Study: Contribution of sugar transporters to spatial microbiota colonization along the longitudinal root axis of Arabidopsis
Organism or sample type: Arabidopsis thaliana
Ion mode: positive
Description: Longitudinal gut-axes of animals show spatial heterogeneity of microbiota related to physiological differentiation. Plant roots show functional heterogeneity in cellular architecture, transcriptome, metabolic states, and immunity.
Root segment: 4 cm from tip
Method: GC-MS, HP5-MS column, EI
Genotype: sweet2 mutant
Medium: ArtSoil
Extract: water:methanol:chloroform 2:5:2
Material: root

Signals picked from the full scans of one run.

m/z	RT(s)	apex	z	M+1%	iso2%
180.0	307	1.3e3	-	-	-
160.0	308	5.2e3	-	-	-
102.0	308	4.4e3	-	-	-
144.0	308	2.6e3	-	-	-
161.0	308	1.9e3	-	-	-
119.0	308	7.2e3	-	-	-
116.0	308	3.6e3	-	-	-
117.0	308	7.2e3	-	-	-
193.1	308	4.2e3	-	-	-
194.0	308	1.4e3	-	-	-
208.0	308	9.0e3	1	24	12
80.9	308	7.0e3	-	-	-
115.0	308	5.2e3	-	-	-
121.0	308	4.8e3	-	-	-
122.9	308	1.9e3	-	-	-
159.0	308	1.5e3	-	-	-
158.0	308	1.2e3	-	-	-
121.9	308	1.1e3	-	-	-
139.0	308	3.2e3	-	-	-
114.0	308	2.3e3	-	-	-
100.0	309	9.1e3	-	-	-
99.1	309	6.2e3	-	-	-
141.0	309	5.3e3	-	-	-
157.0	309	5.2e3	-	-	-
237.0	309	1.6e3	1	28	-
98.0	310	5.8e3	-	-	-
89.0	310	8.6e3	-	-	-
160.0	311	1.1e3	-	-	-
145.0	312	1.4e3	-	-	-
221.0	312	2.3e3	1	21	-
235.0	313	1.2e3	-	-	-
222.9	314	1.3e3	-	-	-
129.0	314	1.4e3	-	-	-
173.1	314	2.9e3	-	-	-
60.1	315	3.9e3	-	-	-
105.0	315	5.7e3	-	-	-
177.9	316	1.1e3	-	-	-
189.0	318	7.0e3	1	18	-
129.0	318	1.9e3	-	-	-
160.0	319	2.6e3	-	-	-
68.0	319	1.2e3	-	-	-
198.0	319	4.1e3	-	-	-
100.0	319	8.2e3	-	-	-
112.0	319	5.9e3	-	-	-
97.0	319	5.5e3	-	-	-
116.0	319	4.3e3	-	-	-
92.0	319	4.1e3	-	-	-
62.0	319	3.1e3	-	-	-
65.0	319	1.3e3	-	-	-
228.2	319	2.3e3	-	-	-
220.1	320	2.7e3	-	-	-
170.0	321	1.3e3	-	-	-
177.1	321	9.1e3	1	17	10
123.0	321	9.0e3	-	-	-
125.0	321	8.3e3	-	-	-
216.1	321	8.3e3	1	17	6
156.0	321	7.2e3	-	-	-
137.0	321	6.2e3	1	19	-
96.0	321	6.1e3	-	-	-
105.0	321	5.9e3	-	-	-
61.0	321	5.7e3	-	-	-
90.0	321	5.5e3	-	-	-
231.0	321	4.1e3	1	13	-
181.0	321	2.7e3	1	18	-
102.0	321	2.6e3	-	-	-
111.0	321	2.6e3	-	-	-
83.0	321	2.3e3	-	-	-
94.0	321	1.1e3	-	-	-
87.0	322	5.2e3	-	-	-
124.0	322	3.5e3	-	-	-
95.0	322	1.6e3	-	-	-
228.0	322	1.7e3	-	-	-
150.0	323	3.9e3	-	-	-
115.0	323	4.8e3	-	-	-
66.9	323	4.2e3	-	-	-
101.0	323	3.9e3	-	-	-
161.0	324	1.7e3	-	-	-
129.0	324	1.3e3	-	-	-
177.0	324	2.9e3	1	22	-
251.0	324	2.7e3	-	-	-
140.0	324	2.4e3	-	-	-
179.0	324	1.2e3	-	-	-
175.0	324	7.4e3	-	-	-
248.9	324	6.9e3	1	29	-
160.0	324	5.3e3	-	-	-
189.0	324	4.8e3	-	-	-
159.1	324	4.5e3	-	-	-
206.0	324	3.2e3	-	-	-
176.0	324	1.9e3	-	-	-
124.9	324	1.9e3	-	-	-
190.0	324	1.5e3	-	-	-
262.1	324	6.6e3	-	-	-
174.0	324	1.9e3	-	-	-
247.0	324	1.3e3	-	-	-
145.0	324	1.2e3	-	-	-
146.1	325	6.1e3	-	-	-
91.0	326	7.7e3	-	-	-
186.0	326	4.2e3	-	-	-
198.0	326	3.5e3	-	-	-
89.0	328	7.2e3	-	-	-
121.1	329	5.7e3	1	12	-
144.0	329	2.0e3	-	-	-
120.1	329	2.1e3	-	-	-
98.1	331	7.0e3	-	-	-
112.1	331	3.7e3	-	-	-
125.0	331	2.2e3	-	-	-
169.0	331	1.2e3	-	-	-
170.0	331	4.3e3	1	21	6
111.0	331	2.5e3	-	-	-
160.9	331	1.2e3	-	-	-
236.0	331	1.2e3	-	-	-
235.1	331	3.1e3	-	-	-
120.0	333	1.6e3	-	-	-
128.1	334	7.4e3	-	-	-
83.0	334	2.9e3	-	-	-
146.1	335	4.8e3	-	-	-
176.0	337	2.1e3	-	-	-
129.0	338	2.5e3	-	-	-
248.9	338	2.3e3	-	-	-
265.0	338	4.0e3	1	26	25
157.1	338	2.5e3	-	-	-
192.9	338	1.6e3	-	-	-
307.0	339	2.0e3	-	-	-
104.0	340	9.0e3	-	-	-
89.0	340	7.5e3	-	-	-
84.1	340	7.5e3	-	-	-
156.1	340	1.7e3	-	-	-
119.0	340	4.9e3	-	-	-
98.1	340	4.7e3	-	-	-
112.1	340	3.4e3	-	-	-
99.1	340	3.1e3	-	-	-
204.0	340	1.5e3	-	-	-
160.0	343	4.6e3	-	-	-
188.0	343	1.9e3	-	-	-
99.1	343	4.5e3	-	-	-
167.0	344	8.9e3	1	15	11
155.0	344	5.7e3	-	-	-
163.0	344	5.5e3	1	17	8
220.0	344	4.4e3	-	-	-
212.0	344	4.1e3	1	19	7
274.0	344	3.5e3	1	24	-
137.0	344	3.3e3	-	-	-
221.0	344	1.9e3	-	-	-
151.0	344	1.5e3	-	-	-
209.0	344	1.3e3	-	-	-
299.0	344	1.1e3	-	-	-
141.1	345	1.2e3	-	-	-
112.1	345	8.2e3	-	-	-
84.1	345	6.1e3	-	-	-
156.1	345	1.8e3	-	-	-
218.0	345	1.3e3	-	-	-
154.0	346	1.3e3	-	-	-
214.0	347	1.2e3	-	-	-
98.1	348	4.2e3	-	-	-
87.0	348	4.2e3	-	-	-
99.1	348	6.6e3	-	-	-
129.1	348	3.5e3	-	-	-
83.0	348	2.6e3	-	-	-
171.1	348	1.0e3	-	-	-
250.9	349	3.7e3	-	-	-
190.0	349	2.4e3	-	-	-
163.0	350	2.4e3	1	17	-
155.0	350	1.5e3	-	-	-
151.0	350	2.8e3	-	-	-
136.0	351	7.4e3	1	15	6
150.0	351	6.4e3	-	-	-
175.1	351	3.3e3	-	-	-
146.1	352	4.0e3	-	-	-
219.1	352	3.0e3	1	25	-
115.0	352	3.3e3	-	-	-
179.0	353	1.5e3	-	-	-
173.9	353	1.0e3	-	-	-
197.0	355	4.0e3	1	19	-
241.0	355	3.7e3	1	18	-
120.0	355	3.4e3	-	-	-
114.0	355	1.2e3	-	-	-
83.0	356	2.2e3	-	-	-
139.0	356	1.2e3	-	-	-
122.0	356	8.8e3	1	16	10
97.0	356	4.6e3	-	-	-
181.0	356	3.7e3	-	-	-
92.0	356	1.7e3	-	-	-
137.9	356	1.6e3	-	-	-
65.0	356	1.5e3	-	-	-
136.0	356	5.9e3	-	-	-
112.0	356	2.7e3	-	-	-
137.0	356	2.5e3	-	-	-
95.0	356	1.6e3	-	-	-
140.0	356	1.2e3	-	-	-
175.0	358	1.3e3	-	-	-
193.0	358	4.3e3	1	19	12
281.0	358	2.4e3	1	28	26
265.0	358	2.3e3	1	26	22
202.9	358	1.6e3	-	-	-
205.0	358	1.3e3	-	-	-
248.9	358	1.2e3	-	-	-
190.0	358	1.0e3	-	-	-
279.0	358	7.8e3	1	31	-
247.0	358	3.9e3	1	26	-
189.0	358	3.3e3	-	-	-
